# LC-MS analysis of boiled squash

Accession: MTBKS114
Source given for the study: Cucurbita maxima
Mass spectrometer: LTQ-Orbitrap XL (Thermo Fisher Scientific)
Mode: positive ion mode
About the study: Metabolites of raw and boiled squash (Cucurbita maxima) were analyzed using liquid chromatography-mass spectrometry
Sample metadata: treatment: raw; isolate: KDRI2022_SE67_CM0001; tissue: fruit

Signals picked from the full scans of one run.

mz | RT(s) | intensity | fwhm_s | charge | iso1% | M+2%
533.917 | 284 | 8.0e4 | 11 | - | - | -
432.936 | 284 | 7.2e4 | 11 | - | - | -
337.969 | 285 | 5.7e5 | 16 | - | - | -
383.929 | 285 | 4.2e5 | 13 | - | - | -
157.015 | 285 | 4.0e5 | 16 | 1 | 11 | -
384.926 | 285 | 3.9e5 | 13 | 1 | 32 | 20
269.949 | 285 | 3.2e5 | 16 | - | - | -
353.947 | 285 | 3.0e5 | 16 | - | - | -
498.906 | 285 | 2.6e5 | 11 | 1 | 49 | 24
227.984 | 285 | 2.3e5 | 13 | - | - | -
183.963 | 285 | 2.1e5 | 13 | - | - | -
427.950 | 285 | 2.0e5 | 13 | - | - | -
312.920 | 285 | 1.6e5 | 14 | - | - | -
546.916 | 285 | 1.3e5 | 14 | 2 | 63 | -
418.938 | 285 | 1.2e5 | 11 | 2 | 43 | -
396.960 | 285 | 1.2e5 | 11 | - | - | -
512.886 | 285 | 1.2e5 | 11 | - | - | -
296.943 | 285 | 1.2e5 | 13 | - | - | -
418.438 | 285 | 1.1e5 | 13 | - | - | -
103.050 | 285 | 1.1e5 | 13 | - | - | -
338.967 | 285 | 1.1e5 | 12 | - | - | -
130.965 | 285 | 1.1e5 | 14 | - | - | -
417.439 | 285 | 1.1e5 | 13 | - | - | -
127.003 | 285 | 1.0e5 | 16 | - | - | -
417.939 | 285 | 1.0e5 | 9 | - | - | -
368.464 | 285 | 1.0e5 | 11 | - | - | -
111.005 | 285 | 1.0e5 | 10 | - | - | -
554.900 | 285 | 9.5e4 | 10 | - | - | -
288.956 | 285 | 9.4e4 | 13 | - | - | -
366.965 | 285 | 9.2e4 | 11 | - | - | -
425.928 | 285 | 9.1e4 | 10 | - | - | -
102.536 | 285 | 9.0e4 | 11 | - | - | -
524.903 | 285 | 8.4e4 | 13 | - | - | -
483.917 | 285 | 8.4e4 | 14 | - | - | -
460.932 | 285 | 7.9e4 | 11 | 2 | 81 | -
413.921 | 285 | 7.3e4 | 12 | - | - | -
184.954 | 285 | 7.3e4 | 10 | - | - | -
171.992 | 287 | 6.9e5 | 14 | - | - | -
170.066 | 287 | 5.5e5 | 16 | 1 | 10 | 15
143.997 | 287 | 4.4e5 | 16 | - | - | -
496.909 | 287 | 3.8e5 | 13 | - | - | -
218.984 | 287 | 3.7e5 | 13 | - | - | -
270.945 | 287 | 3.6e5 | 14 | 1 | 26 | -
202.971 | 287 | 3.3e5 | 11 | - | - | -
114.988 | 287 | 3.3e5 | 16 | - | - | -
130.522 | 287 | 2.7e5 | 14 | - | - | -
216.951 | 287 | 2.7e5 | 14 | 1 | 21 | -
395.960 | 287 | 2.4e5 | 13 | - | - | -
339.967 | 287 | 2.4e5 | 13 | - | - | -
146.030 | 287 | 2.3e5 | 19 | - | - | -
497.909 | 287 | 2.2e5 | 14 | - | - | -
468.914 | 287 | 2.2e5 | 13 | - | - | -
165.051 | 287 | 1.7e5 | 14 | - | - | -
187.056 | 287 | 1.7e5 | 22 | - | - | -
185.023 | 287 | 1.4e5 | 18 | - | - | -
284.027 | 287 | 1.4e5 | 19 | - | - | -
397.957 | 287 | 1.3e5 | 13 | - | - | -
540.907 | 287 | 1.2e5 | 6 | - | - | -
183.061 | 287 | 1.2e5 | 16 | - | - | -
122.532 | 287 | 1.2e5 | 12 | - | - | -
260.010 | 287 | 1.2e5 | 16 | - | - | -
475.928 | 287 | 1.1e5 | 10 | 2 | 58 | -
584.891 | 287 | 1.1e5 | 13 | - | - | -
240.953 | 287 | 1.1e5 | 9 | - | - | -
138.511 | 287 | 1.1e5 | 6 | - | - | -
255.944 | 287 | 1.0e5 | 14 | - | - | -
418.069 | 287 | 9.9e4 | 19 | - | - | -
220.981 | 287 | 9.6e4 | 13 | - | - | -
531.419 | 287 | 9.2e4 | 14 | - | - | -
325.952 | 287 | 9.0e4 | 10 | - | - | -
540.407 | 287 | 8.6e4 | 12 | - | - | -
142.035 | 287 | 8.3e4 | 15 | - | - | -
117.998 | 287 | 8.0e4 | 15 | - | - | -
441.965 | 287 | 7.6e4 | 16 | - | - | -
140.028 | 287 | 7.6e4 | 16 | - | - | -
253.484 | 287 | 7.4e4 | 14 | - | - | -
381.462 | 287 | 7.1e4 | 10 | - | - | -
197.041 | 288 | 5.6e5 | 16 | 1 | 10 | 9
280.993 | 288 | 5.2e5 | 13 | 1 | 11 | 13
123.040 | 288 | 4.7e5 | 14 | - | - | -
132.998 | 288 | 4.3e5 | 16 | 1 | 16 | -
257.977 | 288 | 3.9e5 | 14 | 1 | 12 | 15
304.960 | 288 | 3.7e5 | 9 | - | - | -
310.975 | 288 | 3.6e5 | 16 | - | - | -
311.972 | 288 | 3.6e5 | 14 | - | - | -
151.040 | 288 | 3.5e5 | 11 | - | - | -
410.923 | 288 | 3.2e5 | 14 | - | - | -
201.974 | 288 | 3.1e5 | 13 | - | - | -
398.906 | 288 | 2.7e5 | 12 | 1 | 32 | 33
400.939 | 288 | 2.4e5 | 13 | - | - | -
267.929 | 288 | 2.3e5 | 9 | - | - | -
306.957 | 288 | 2.2e5 | 9 | - | - | -
284.046 | 288 | 2.1e5 | 14 | 1 | 29 | -
269.011 | 288 | 2.1e5 | 14 | - | - | -
119.014 | 288 | 1.9e5 | 14 | - | - | -
469.914 | 288 | 1.8e5 | 10 | - | - | -
105.003 | 288 | 1.8e5 | 16 | - | - | -
439.932 | 288 | 1.8e5 | 14 | 1 | 44 | 48
174.025 | 288 | 1.6e5 | 14 | - | - | -
411.924 | 288 | 1.5e5 | 14 | - | - | -
401.939 | 288 | 1.4e5 | 13 | - | - | -
426.901 | 288 | 1.3e5 | 14 | - | - | -
111.006 | 288 | 1.3e5 | 4 | - | - | -
402.936 | 288 | 1.2e5 | 13 | - | - | -
582.894 | 288 | 1.2e5 | 13 | 2 | 58 | -
151.045 | 288 | 1.2e5 | 11 | - | - | -
532.919 | 288 | 1.2e5 | 10 | 2 | 62 | -
252.984 | 288 | 1.2e5 | 16 | - | - | -
140.526 | 288 | 1.1e5 | 13 | - | - | -
470.910 | 288 | 1.1e5 | 14 | - | - | -
224.985 | 288 | 1.1e5 | 10 | - | - | -
583.893 | 288 | 1.1e5 | 11 | 2 | 59 | -
111.007 | 288 | 1.1e5 | 16 | - | - | -
219.984 | 288 | 1.1e5 | 15 | - | - | -
367.963 | 288 | 9.8e4 | 11 | - | - | -
269.994 | 288 | 9.3e4 | 16 | - | - | -
129.979 | 288 | 9.2e4 | 14 | - | - | -
355.944 | 288 | 9.1e4 | 14 | - | - | -
431.937 | 288 | 9.0e4 | 13 | - | - | -
243.959 | 288 | 8.7e4 | 13 | - | - | -
338.470 | 288 | 8.5e4 | 14 | - | - | -
432.436 | 288 | 8.4e4 | 13 | - | - | -
281.944 | 288 | 8.4e4 | 14 | - | - | -
461.931 | 288 | 8.3e4 | 13 | - | - | -
284.925 | 288 | 8.3e4 | 16 | - | - | -
426.426 | 288 | 8.2e4 | 11 | - | - | -
545.916 | 288 | 7.9e4 | 13 | 2 | 87 | -
513.886 | 288 | 7.8e4 | 10 | - | - | -
131.521 | 288 | 7.5e4 | 15 | - | - | -
380.962 | 288 | 7.5e4 | 13 | - | - | -
225.981 | 288 | 7.2e4 | 13 | - | - | -
539.931 | 288 | 7.0e4 | 16 | - | - | -
149.953 | 290 | 5.2e5 | 12 | - | - | -
190.979 | 290 | 4.5e5 | 10 | - | - | -
149.597 | 290 | 2.9e5 | 6 | - | - | -
251.160 | 290 | 2.3e5 | 6 | - | - | -
192.976 | 290 | 1.9e5 | 10 | - | - | -
153.948 | 290 | 1.5e5 | 15 | - | - | -
308.955 | 290 | 1.1e5 | 12 | - | - | -
194.975 | 290 | 1.1e5 | 12 | - | - | -
298.187 | 290 | 1.1e5 | 7 | - | - | -
279.910 | 290 | 8.4e4 | 13 | - | - | -
538.936 | 290 | 8.1e4 | 11 | - | - | -
260.973 | 290 | 7.5e4 | 13 | - | - | -
482.919 | 290 | 7.0e4 | 10 | - | - | -
117.594 | 291 | 1.7e5 | 9 | - | - | -
255.939 | 291 | 1.3e5 | 11 | - | - | -
296.965 | 291 | 7.1e4 | 6 | - | - | -
234.181 | 293 | 3.8e5 | 16 | - | - | -
311.969 | 293 | 8.3e4 | 11 | - | - | -
411.203 | 294 | 3.7e5 | 32 | 2 | 43 | -
411.454 | 294 | 3.4e5 | 32 | - | - | -
215.993 | 294 | 8.4e4 | 9 | - | - | -
158.003 | 296 | 4.5e5 | 8 | 1 | 5 | -
553.261 | 296 | 9.3e4 | 26 | 3 | 119 | -
1148.761 | 296 | 8.3e4 | 21 | - | - | -
411.954 | 296 | 8.0e4 | 34 | - | - | -
141.959 | 298 | 2.7e5 | 24 | - | - | -
182.985 | 298 | 2.2e5 | 24 | - | - | -
1146.755 | 301 | 3.1e5 | 21 | 1 | 73 | -
132.004 | 301 | 1.7e5 | 19 | - | - | -
174.128 | 301 | 9.1e4 | 24 | - | - | -
469.354 | 301 | 7.0e4 | 19 | 1 | 25 | -
247.184 | 302 | 1.2e5 | 24 | - | - | -
102.115 | 302 | 9.4e4 | 21 | - | - | -
173.030 | 302 | 7.4e4 | 22 | - | - | -
130.086 | 304 | 6.8e5 | 5 | 1 | 14 | -
158.003 | 304 | 4.8e5 | 16 | - | - | -
148.116 | 304 | 4.2e5 | 7 | 1 | 6 | -
131.080 | 304 | 1.6e5 | 11 | - | - | -
391.284 | 304 | 1.1e5 | 22 | 1 | 29 | -
215.088 | 306 | 2.0e5 | 8 | 1 | 11 | 11
163.108 | 306 | 1.2e5 | 11 | - | - | -
147.115 | 307 | 2.8e5 | 8 | 1 | 14 | 24
129.102 | 307 | 1.6e5 | 9 | - | - | -
235.185 | 307 | 1.5e5 | 22 | 1 | 13 | 8
235.175 | 307 | 1.3e5 | 37 | - | - | -
213.207 | 307 | 1.3e5 | 8 | 1 | 14 | -
315.188 | 307 | 7.9e4 | 6 | - | - | -
147.117 | 307 | 7.0e4 | 11 | - | - | -
133.097 | 309 | 4.3e5 | 9 | 1 | 5 | -
309.165 | 309 | 3.3e5 | 9 | 1 | 9 | -
119.082 | 309 | 2.9e5 | 8 | - | - | -
202.126 | 309 | 2.8e5 | 24 | - | - | -
540.612 | 309 | 2.6e5 | 18 | 3 | 85 | -
293.218 | 309 | 2.0e5 | 8 | 1 | 12 | -
1101.696 | 309 | 1.5e5 | 21 | 1 | 69 | -
102.128 | 309 | 1.4e5 | 24 | - | - | -
252.217 | 309 | 1.4e5 | 28 | - | - | -
161.128 | 309 | 1.3e5 | 19 | - | - | -
102.091 | 309 | 9.3e4 | 18 | - | - | -
163.133 | 309 | 9.3e4 | 21 | - | - | -
147.118 | 309 | 8.4e4 | 9 | - | - | -
147.108 | 309 | 8.4e4 | 6 | - | - | -
101.071 | 309 | 7.7e4 | 8 | - | - | -
156.077 | 310 | 4.1e5 | 5 | - | - | -
342.139 | 310 | 4.1e5 | 6 | 1 | 12 | -
235.186 | 310 | 1.1e5 | 22 | 1 | 19 | -
146.081 | 310 | 7.6e4 | 8 | - | - | -
122.924 | 312 | 6.1e5 | 5 | - | - | -
